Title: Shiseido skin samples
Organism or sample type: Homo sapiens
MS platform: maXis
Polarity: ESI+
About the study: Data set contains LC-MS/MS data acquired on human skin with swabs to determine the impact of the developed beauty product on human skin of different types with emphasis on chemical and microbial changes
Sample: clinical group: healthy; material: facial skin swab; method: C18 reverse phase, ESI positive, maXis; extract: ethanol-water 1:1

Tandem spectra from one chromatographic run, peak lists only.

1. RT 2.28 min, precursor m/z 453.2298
|m/e|Intensity|
|:---|:---|
|124.0838|7|
|162.0505|7|
|189.0428|8|
|193.1252|9|
|205.0352|8|
|233.0682|12|
|235.0977|18|
|237.0859|6|
|277.0983|12|
|296.1427|5|
|303.1120|8|
|314.1197|8|
|314.8530|7|
|320.0795|9|
|321.1282|25|
|323.1246|5|
|327.1989|21|
|365.1466|182|
|366.1515|17|
|378.8461|6|
|395.1571|6|
|432.8600|6|
|434.8960|11|
|445.1252|8|
|450.2853|10|
|453.2301|1000|

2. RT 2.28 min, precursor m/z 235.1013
|m/e|Intensity|
|:---|:---|
|101.0619|23|
|106.0737|16|
|138.0425|33|
|145.0502|28|
|145.1482|31|
|154.0584|21|
|160.0558|178|
|163.0139|13|
|167.0252|29|
|167.0618|83|
|173.0478|15|
|175.0241|56|
|176.1328|14|
|177.2166|9|
|182.0437|18|
|182.0722|183|
|183.9230|9|
|186.0141|9|
|187.0556|34|
|191.0555|24|
|198.9256|22|
|199.9356|15|
|204.0819|73|
|204.1646|11|
|205.0419|25|
|207.0519|49|
|209.0690|44|
|213.0936|49|
|213.1598|27|
|221.0296|18|
|235.1019|1000|

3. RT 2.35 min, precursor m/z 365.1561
|m/e|Intensity|
|:---|:---|
|156.0925|47|
|183.1537|39|
|185.1434|52|
|198.0220|45|
|209.0676|44|
|218.0790|68|
|233.0381|31|
|233.0569|36|
|235.0544|37|
|237.7623|55|
|251.0865|49|
|254.8838|35|
|259.0907|33|
|263.1382|39|
|266.9480|31|
|275.0100|55|
|276.0114|46|
|282.8891|63|
|289.1086|40|
|292.9274|30|
|293.0250|66|
|294.3658|69|
|301.0222|40|
|302.9667|45|
|306.9423|37|
|317.1070|37|
|320.9026|47|
|321.1201|164|
|327.8836|66|
|328.8880|52|
|334.8911|74|
|335.0322|40|
|346.9069|43|
|363.1676|32|
|363.2396|49|
|365.1570|1000|

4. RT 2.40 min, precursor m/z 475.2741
|m/e|Intensity|
|:---|:---|
|89.0604|71|
|101.0610|30|
|133.0864|137|
|145.0860|94|
|163.0943|70|
|177.1108|59|
|181.1091|24|
|195.1244|32|
|207.1213|61|
|215.1255|38|
|220.0609|22|
|220.1400|22|
|222.0094|22|
|237.0463|25|
|251.1483|62|
|296.8383|28|
|307.1782|34|
|313.1772|35|
|320.0887|21|
|325.1786|22|
|351.8232|28|
|364.1694|22|
|368.9312|25|
|369.2210|40|
|369.2662|22|
|373.2243|20|
|376.1523|24|
|387.2267|24|
|389.9341|21|
|417.0570|30|
|431.2402|33|
|439.1808|46|
|446.8502|22|
|448.8514|26|
|473.2766|27|
|475.2744|1000|

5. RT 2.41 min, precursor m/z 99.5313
|m/e|Intensity|
|:---|:---|
|79.0183|930|
|81.5207|356|
|88.0229|1000|
|88.5276|426|
|90.5273|404|
|96.5152|295|
|97.0076|321|
|99.5337|651|

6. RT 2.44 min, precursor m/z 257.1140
|m/e|Intensity|
|:---|:---|
|101.0710|91|
|126.0312|59|
|129.1117|118|
|145.0519|203|
|147.0555|44|
|160.0648|121|
|167.0633|103|
|182.0696|624|
|182.1996|24|
|189.0735|122|
|189.0988|193|
|190.9965|54|
|193.0404|56|
|198.0727|130|
|200.9800|113|
|204.0850|112|
|211.0890|105|
|219.0783|65|
|235.0970|199|
|244.0177|74|
|252.9624|41|
|257.1137|1000|

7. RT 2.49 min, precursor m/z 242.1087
|m/e|Intensity|
|:---|:---|
|125.0504|5|
|132.0475|7|
|145.0493|6|
|154.0550|12|
|159.0652|6|
|165.0713|6|
|167.0634|35|
|174.0683|8|
|175.0256|11|
|175.0571|5|
|176.0685|33|
|177.0145|5|
|189.0428|13|
|189.0788|26|
|193.0403|7|
|198.0819|55|
|207.0499|7|
|208.0553|5|
|219.0548|29|
|220.0539|7|
|220.0962|127|
|221.0986|6|
|233.0682|11|
|242.1099|1000|

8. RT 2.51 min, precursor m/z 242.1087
|m/e|Intensity|
|:---|:---|
|85.0673|7|
|115.0405|9|
|145.0511|19|
|148.0920|6|
|152.0581|29|
|154.0759|8|
|167.0643|92|
|173.0461|9|
|173.9255|9|
|175.0716|17|
|176.0715|27|
|177.0238|7|
|179.1212|8|
|181.0392|6|
|181.0739|6|
|187.0258|8|
|188.9682|9|
|189.0766|50|
|193.0332|13|
|198.0828|24|
|204.9047|6|
|207.0555|13|
|219.0513|14|
|219.0891|7|
|220.0984|145|
|223.9106|9|
|225.0558|14|
|233.0752|12|
|237.0627|9|
|239.9376|16|
|242.1095|1000|

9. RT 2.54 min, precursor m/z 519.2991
|m/e|Intensity|
|:---|:---|
|90.0641|39|
|101.0592|63|
|133.0861|131|
|145.0839|99|
|158.1200|36|
|163.1005|40|
|188.9855|39|
|189.1136|84|
|195.1182|37|
|207.1188|45|
|237.1493|43|
|251.1468|62|
|269.1582|67|
|301.1189|55|
|313.1800|41|
|320.9269|39|
|346.2530|45|
|357.2158|59|
|386.4750|39|
|401.0926|46|
|431.4370|60|
|451.9918|55|
|452.9315|62|
|453.9535|46|
|455.5374|43|
|459.3007|38|
|474.8526|45|
|475.2699|53|
|498.5003|197|
|498.9937|39|
|501.2822|40|
|503.9865|41|
|507.5037|208|
|508.0090|75|
|512.0110|42|
|519.3013|1000|

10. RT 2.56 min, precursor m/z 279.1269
|m/e|Intensity|
|:---|:---|
|120.0417|33|
|130.0714|30|
|133.0839|29|
|160.0577|31|
|167.0665|75|
|175.0333|32|
|182.0671|107|
|189.0409|33|
|191.0555|34|
|200.9524|47|
|204.0853|73|
|204.1293|29|
|205.0921|42|
|207.0506|30|
|217.9709|25|
|219.0528|45|
|225.0887|35|
|226.0947|63|
|227.1020|33|
|230.9303|37|
|233.0494|41|
|233.1098|27|
|237.0672|72|
|240.0235|34|
|241.9422|40|
|251.0766|28|
|257.1185|122|
|258.8849|26|
|259.7116|38|
|260.9100|48|
|265.0608|37|
|268.9684|35|
|269.0879|41|
|270.0822|43|
|279.1264|1000|

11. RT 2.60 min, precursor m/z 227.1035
|m/e|Intensity|
|:---|:---|
|139.0518|7|
|161.0648|47|
|174.0735|9|
|181.0360|5|
|183.0778|57|
|189.0435|22|
|205.0906|123|
|207.0525|25|
|225.0652|7|
|227.1039|1000|

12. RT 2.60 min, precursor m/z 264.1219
|m/e|Intensity|
|:---|:---|
|130.0866|15|
|132.0417|16|
|133.0770|11|
|145.0212|11|
|145.0510|20|
|152.0573|33|
|154.0579|19|
|157.0841|10|
|167.0655|25|
|174.0753|19|
|185.0127|17|
|189.0394|11|
|189.0860|26|
|191.0667|25|
|198.0824|41|
|207.0539|45|
|219.0505|12|
|220.0940|75|
|221.9275|16|
|228.9292|9|
|233.0685|10|
|234.0713|12|
|235.0441|17|
|237.0656|40|
|241.0529|9|
|242.1098|230|
|242.9235|20|
|262.1344|15|
|264.1231|1000|

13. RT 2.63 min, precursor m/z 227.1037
|m/e|Intensity|
|:---|:---|
|149.0983|67|
|161.0062|54|
|161.0621|96|
|173.0594|73|
|183.0825|114|
|184.9684|116|
|195.0053|55|
|203.1893|27|
|205.0412|45|
|205.0930|186|
|206.0897|61|
|210.1514|50|
|212.0996|54|
|223.9754|71|
|224.8341|35|
|225.0698|42|
|227.1050|1000|

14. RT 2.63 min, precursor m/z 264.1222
|m/e|Intensity|
|:---|:---|
|89.0611|29|
|152.0597|160|
|152.1142|19|
|157.0782|18|
|161.0643|61|
|165.0623|26|
|167.0628|220|
|168.0652|16|
|174.0716|118|
|180.0416|18|
|188.0350|25|
|189.0443|22|
|189.0787|83|
|191.9444|31|
|196.0859|30|
|198.0776|28|
|205.0775|21|
|211.0532|20|
|211.0878|27|
|219.0546|28|
|221.9191|26|
|225.0591|19|
|228.9240|26|
|231.7579|20|
|232.9282|25|
|233.9976|28|
|236.0915|22|
|237.0597|21|
|241.9426|22|
|241.9824|27|
|242.1081|88|
|246.8996|25|
|256.0977|21|
|261.0677|16|
|262.1367|72|
|264.1219|1000|

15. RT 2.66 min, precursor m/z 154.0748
|m/e|Intensity|
|:---|:---|
|87.0284|205|
|105.0395|151|
|106.9919|44|
|113.9621|91|
|114.0447|112|
|133.0131|49|
|133.9796|116|
|134.0582|186|
|134.9729|81|
|137.1002|33|
|144.9852|63|
|145.0728|63|
|151.0276|94|
|154.0752|1000|

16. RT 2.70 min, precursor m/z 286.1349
|m/e|Intensity|
|:---|:---|
|108.0441|90|
|151.0325|32|
|156.0112|310|
|166.0134|29|
|167.0647|42|
|169.0638|43|
|189.0455|34|
|189.0778|78|
|207.0336|52|
|211.0477|41|
|211.0881|48|
|217.8942|49|
|218.0946|30|
|219.0648|31|
|220.1010|35|
|224.1304|39|
|232.0105|30|
|233.1112|31|
|237.0666|34|
|239.9421|65|
|241.0413|30|
|241.8861|43|
|245.0736|24|
|251.0794|35|
|255.1162|33|
|262.1026|26|
|263.0837|127|
|264.1289|57|
|266.9083|32|
|266.9448|26|
|269.2212|32|
|281.1042|37|
|286.1351|1000|

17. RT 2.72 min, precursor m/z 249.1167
|m/e|Intensity|
|:---|:---|
|160.0484|6|
|161.0648|46|
|163.0259|11|
|174.0693|11|
|174.0868|6|
|182.0748|5|
|183.0772|39|
|189.0439|16|
|190.0728|6|
|192.0897|5|
|193.9393|6|
|196.0739|8|
|196.1053|6|
|200.9502|5|
|204.0594|5|
|205.0889|34|
|207.0531|16|
|213.9765|6|
|218.0994|15|
|223.0725|6|
|227.1035|134|
|231.0453|5|
|233.0708|29|
|237.0854|5|
|241.8567|8|
|249.1174|1000|

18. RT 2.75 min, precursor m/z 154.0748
|m/e|Intensity|
|:---|:---|
|87.0296|447|
|103.0445|187|
|105.8852|58|
|110.9781|205|
|115.0075|182|
|115.9682|245|
|116.0485|227|
|133.0491|313|
|154.0737|1000|

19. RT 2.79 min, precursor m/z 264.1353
|m/e|Intensity|
|:---|:---|
|89.0703|300|
|105.0112|179|
|110.0456|284|
|133.0666|226|
|133.0828|339|
|137.0955|176|
|138.0481|231|
|139.0021|300|
|144.0707|197|
|157.0752|255|
|165.0227|205|
|165.0901|276|
|173.0664|408|
|175.0961|231|
|176.0835|292|
|184.0140|197|
|191.0594|208|
|191.0790|184|
|192.0789|210|
|193.0659|1000|
|194.9852|221|
|218.1274|284|
|219.0517|174|
|220.0598|284|
|230.0693|318|
|236.0750|263|
|237.0651|439|
|241.1308|287|
|244.0921|218|
|248.9515|258|
|254.0316|229|
|261.0946|184|
|261.1227|231|
|262.1493|268|

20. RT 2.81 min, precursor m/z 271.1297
|m/e|Intensity|
|:---|:---|
|145.0240|10|
|161.0688|23|
|163.0565|14|
|173.9273|11|
|183.0785|22|
|189.0413|51|
|193.0652|11|
|196.0846|16|
|197.0089|12|
|198.9311|23|
|199.0651|15|
|205.0933|82|
|207.0525|38|
|207.1189|10|
|210.9775|14|
|215.0159|12|
|215.9217|12|
|216.9445|30|
|218.0939|23|
|224.8950|16|
|227.1049|33|
|233.0696|57|
|234.9513|86|
|240.1092|15|
|249.0773|11|
|249.1157|185|
|249.2322|15|
|250.1223|15|
|251.0793|50|
|252.0906|10|
|252.9620|49|
|253.9709|13|
|255.0476|25|
|259.0794|12|
|260.9182|15|
|271.1307|1000|

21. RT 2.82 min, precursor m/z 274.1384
|m/e|Intensity|
|:---|:---|
|89.0595|1000|
|107.0491|466|
|139.0316|356|
|139.0457|370|
|154.0786|548|
|163.0617|332|
|174.9910|461|
|177.0564|293|
|177.1122|432|
|180.9170|351|
|181.0067|442|
|184.9706|389|
|197.0065|327|
|200.9332|385|
|213.9574|408|
|214.9105|389|
|215.0137|870|
|219.0775|630|
|223.9299|365|
|228.1499|240|
|233.0217|836|
|234.9016|466|
|234.9511|764|
|237.0248|505|
|252.9690|394|
|253.1204|327|
|254.9390|312|
|256.0546|736|
|257.0430|586|
|257.1964|360|
|260.0846|332|
|263.1071|260|
|264.1357|846|
|268.9488|890|
|272.1327|567|
|274.1419|630|

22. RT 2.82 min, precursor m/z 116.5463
|m/e|Intensity|
|:---|:---|
|99.0795|475|
|99.9860|561|
|105.0353|709|
|114.0439|1000|

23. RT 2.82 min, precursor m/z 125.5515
|m/e|Intensity|
|:---|:---|
|84.9620|1000|
|85.0085|353|
|88.9587|367|
|97.0067|362|
|106.9636|275|
|107.9766|495|
|114.0437|596|
|115.0096|344|
|117.9985|64|

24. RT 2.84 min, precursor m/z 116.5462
|m/e|Intensity|
|:---|:---|
|82.0135|201|
|87.0252|201|
|96.1057|380|
|98.9771|272|
|99.9467|50|
|105.0365|434|
|114.0434|1000|
|115.0047|211|

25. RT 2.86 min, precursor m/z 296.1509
|m/e|Intensity|
|:---|:---|
|89.0605|28|
|90.0662|12|
|123.0258|11|
|131.0282|8|
|133.0854|26|
|149.0404|15|
|154.0700|15|
|155.0737|8|
|175.0537|16|
|176.0786|7|
|187.0716|8|
|193.0647|61|
|195.0598|8|
|197.0893|9|
|207.0546|11|
|211.0474|9|
|219.0816|52|
|220.1053|8|
|235.0756|8|
|242.1186|10|
|251.0820|11|
|251.1119|10|
|252.0893|9|
|253.0772|9|
|263.1070|24|
|264.1242|8|
|272.1315|21|
|273.1226|13|
|273.1520|12|
|273.7455|11|
|278.0999|12|
|286.1471|24|
|294.1475|212|
|294.2995|9|
|296.1518|1000|

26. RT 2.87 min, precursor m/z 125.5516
|m/e|Intensity|
|:---|:---|
|87.0272|667|
|88.9510|395|
|98.9747|389|
|105.0375|771|
|106.9682|1000|
|106.9957|414|
|113.0417|488|
|114.0431|809|

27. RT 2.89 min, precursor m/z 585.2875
|m/e|Intensity|
|:---|:---|
|259.0487|14|
|292.1276|20|
|305.1450|13|
|316.9181|12|
|318.9152|13|
|336.1110|13|
|337.1077|15|
|354.1174|17|
|370.8864|12|
|390.9136|15|
|391.1108|13|
|392.8301|20|
|392.8548|11|
|393.8267|14|
|397.8139|13|
|406.0365|13|
|409.3618|16|
|414.4528|11|
|422.1092|12|
|431.8598|16|
|440.2405|11|
|443.1356|13|
|448.8552|14|
|449.1391|12|
|449.8024|13|
|470.1460|13|
|491.9858|13|
|525.2833|20|
|526.2891|12|
|538.0095|15|
|548.7428|12|
|558.7793|13|
|570.2987|15|
|583.2932|254|
|583.3557|13|
|585.2881|1000|

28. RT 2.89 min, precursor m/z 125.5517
|m/e|Intensity|
|:---|:---|
|84.9551|342|
|88.9538|1000|
|96.0320|100|
|97.0106|231|
|98.9998|367|
|102.9605|342|
|102.9729|384|
|105.0444|416|
|106.9988|331|
|107.9723|178|
|108.0258|157|
|115.0200|388|
|115.9649|292|

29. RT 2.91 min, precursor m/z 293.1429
|m/e|Intensity|
|:---|:---|
|87.0438|55|
|96.0949|77|
|101.0583|83|
|113.0602|42|
|123.1099|31|
|133.0168|53|
|137.0189|33|
|157.0838|1000|
|158.0863|223|
|158.1198|94|
|179.1093|83|
|189.0441|23|
|193.0641|21|
|202.1144|24|
|207.0534|71|
|209.8825|39|
|211.0706|56|
|216.1209|66|
|226.0993|38|
|227.0237|27|
|227.1362|46|
|232.0510|49|
|232.9401|69|
|235.0218|46|
|237.0827|57|
|237.1544|66|
|245.0697|51|
|246.0816|61|
|248.0992|50|
|265.1237|37|
|266.9486|45|
|273.9142|48|
|276.9321|39|
|278.9693|42|
|291.1807|54|
|293.1447|191|

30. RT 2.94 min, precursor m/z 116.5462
|m/e|Intensity|
|:---|:---|
|96.9942|271|
|114.0451|1000|
|115.0080|400|

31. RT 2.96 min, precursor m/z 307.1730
|m/e|Intensity|
|:---|:---|
|89.0606|1000|
|107.0712|102|
|131.0703|73|
|133.0837|274|
|134.0906|195|
|144.0760|294|
|151.0997|68|
|154.0714|174|
|166.0913|405|
|175.0963|129|
|177.1123|554|
|178.1175|196|
|188.0764|68|
|188.1016|245|
|193.0582|132|
|199.0871|73|
|210.1186|160|
|212.9898|78|
|221.1407|227|
|239.1500|114|
|243.8975|94|
|250.1021|84|
|256.9918|69|
|263.1425|68|
|283.1733|495|
|284.1700|247|
|305.1559|637|
|307.1690|308|

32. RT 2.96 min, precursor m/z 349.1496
|m/e|Intensity|
|:---|:---|
|119.0013|32|
|189.0412|33|
|190.0541|24|
|196.0319|21|
|207.0566|88|
|208.0613|21|
|212.0770|22|
|233.0681|120|
|251.0809|138|
|255.0520|39|
|258.1180|43|
|259.0872|49|
|273.0555|47|
|277.0959|97|
|303.1128|81|
|304.1181|58|
|305.1281|26|
|309.0147|25|
|320.9025|32|
|321.1194|81|
|322.1232|28|
|326.1470|1000|
|327.1606|46|
|327.6503|25|
|328.1444|29|
|331.1766|26|
|333.0306|38|
|347.2070|71|

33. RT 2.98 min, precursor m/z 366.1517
|m/e|Intensity|
|:---|:---|
|168.1047|33|
|177.1134|47|
|180.9395|38|
|206.0500|58|
|207.1179|35|
|225.0990|41|
|230.1168|35|
|232.1308|41|
|233.0502|33|
|233.0814|37|
|248.1303|45|
|254.1361|29|
|258.1141|78|
|261.1306|31|
|262.0619|30|
|275.0425|33|
|276.1170|58|
|277.0896|30|
|277.1228|34|
|280.9863|37|
|294.1314|203|
|304.1173|55|
|306.1044|31|
|314.1225|32|
|321.0169|87|
|322.1284|76|
|325.9968|65|
|333.0983|29|
|349.1807|29|
|350.1296|113|
|364.2497|61|
|366.1539|1000|

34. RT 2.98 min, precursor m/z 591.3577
|m/e|Intensity|
|:---|:---|
|89.0573|330|
|204.0898|216|
|212.1607|249|
|245.0759|352|
|290.9010|238|
|329.0125|212|
|346.1292|267|
|350.9690|176|
|359.1464|341|
|359.8776|359|
|411.1181|249|
|413.8071|337|
|414.1651|190|
|428.8531|469|
|432.2766|183|
|445.1887|341|
|457.3463|216|
|466.8612|278|
|467.9664|399|
|471.1696|348|
|474.5223|289|
|477.0741|326|
|521.1653|271|
|542.2037|198|
|545.2112|337|
|547.3275|278|
|548.1022|234|
|550.3380|535|
|563.0140|271|
|573.1811|245|
|577.2343|278|
|578.1892|275|
|583.7812|286|
|588.8057|278|
|589.2994|264|
|591.3509|1000|

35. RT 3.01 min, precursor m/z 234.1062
|m/e|Intensity|
|:---|:---|
|142.0477|63|
|168.8603|19|
|171.2225|19|
|173.0593|67|
|181.0152|83|
|183.0197|102|
|193.0343|59|
|198.9327|107|
|202.0934|76|
|207.0505|43|
|209.9612|130|
|211.1087|200|
|212.9982|107|
|214.0736|71|
|216.9403|241|
|219.0785|54|
|220.1084|78|
|223.0487|91|
|225.1007|99|
|225.1931|82|
|234.1069|1000|

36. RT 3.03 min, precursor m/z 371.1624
|m/e|Intensity|
|:---|:---|
|133.0863|31|
|181.0394|36|
|189.0381|55|
|191.0576|21|
|207.0553|91|
|233.0684|182|
|242.9764|22|
|251.0815|145|
|252.0786|28|
|253.0775|23|
|273.0748|28|
|277.0968|200|
|278.0994|48|
|288.8986|22|
|304.1394|40|
|315.1515|22|
|318.8658|23|
|320.8894|21|
|321.1233|61|
|322.1235|21|
|326.1472|26|
|326.9868|24|
|337.1708|42|
|337.6738|39|
|338.9116|23|
|348.1615|1000|
|348.2249|22|
|348.6630|408|
|349.1580|31|
|349.6589|44|
|354.8805|43|
|365.1517|41|
|369.1765|33|

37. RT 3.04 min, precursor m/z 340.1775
|m/e|Intensity|
|:---|:---|
|85.0280|36|
|89.0621|80|
|95.0853|33|
|112.1127|41|
|157.0787|35|
|177.1164|26|
|181.0677|48|
|184.9858|24|
|189.0105|35|
|210.9676|38|
|219.0965|26|
|224.0802|59|
|242.9188|34|
|251.9846|55|
|255.9482|26|
|288.9478|27|
|293.8728|65|
|295.1963|108|
|305.1550|17|
|307.8705|58|
|308.9056|30|
|313.0282|39|
|314.8735|45|
|320.2164|39|
|320.9262|31|
|321.9752|37|
|323.2234|26|
|324.1872|37|
|328.0959|33|
|330.3931|40|
|330.6793|59|
|331.1747|23|
|338.1105|29|
|340.1789|1000|

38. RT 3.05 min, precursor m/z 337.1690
|m/e|Intensity|
|:---|:---|
|89.0615|146|
|96.0835|156|
|133.0888|120|
|177.1065|108|
|183.0742|128|
|189.0968|155|
|195.1203|156|
|203.0262|152|
|220.1134|108|
|240.1153|182|
|243.8674|176|
|244.8593|111|
|245.1452|122|
|269.9215|129|
|288.9917|132|
|290.9643|141|
|294.9095|123|
|294.9569|123|
|295.1960|149|
|299.9187|167|
|300.8871|149|
|302.9694|120|
|303.1417|120|
|303.2934|120|
|304.9060|179|
|306.0222|114|
|311.9075|174|
|312.8830|135|
|312.9268|110|
|315.1139|120|
|319.1258|144|
|320.9025|110|
|321.1227|111|
|324.0483|113|
|333.9663|161|
|337.1689|1000|

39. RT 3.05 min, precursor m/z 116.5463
|m/e|Intensity|
|:---|:---|
|87.0282|944|
|96.0326|1000|
|99.0026|383|
|101.9975|173|
|105.0372|421|
|115.0073|575|

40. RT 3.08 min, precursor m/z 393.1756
|m/e|Intensity|
|:---|:---|
|181.0355|28|
|189.0426|85|
|207.0543|93|
|208.0573|24|
|233.0688|171|
|251.0827|130|
|277.0954|144|
|303.1097|30|
|321.1218|44|
|347.1389|23|
|348.1595|83|
|348.6634|30|
|359.1823|89|
|359.6819|43|
|360.1856|27|
|365.1477|30|
|370.1735|1000|
|370.6746|323|
|371.1780|118|
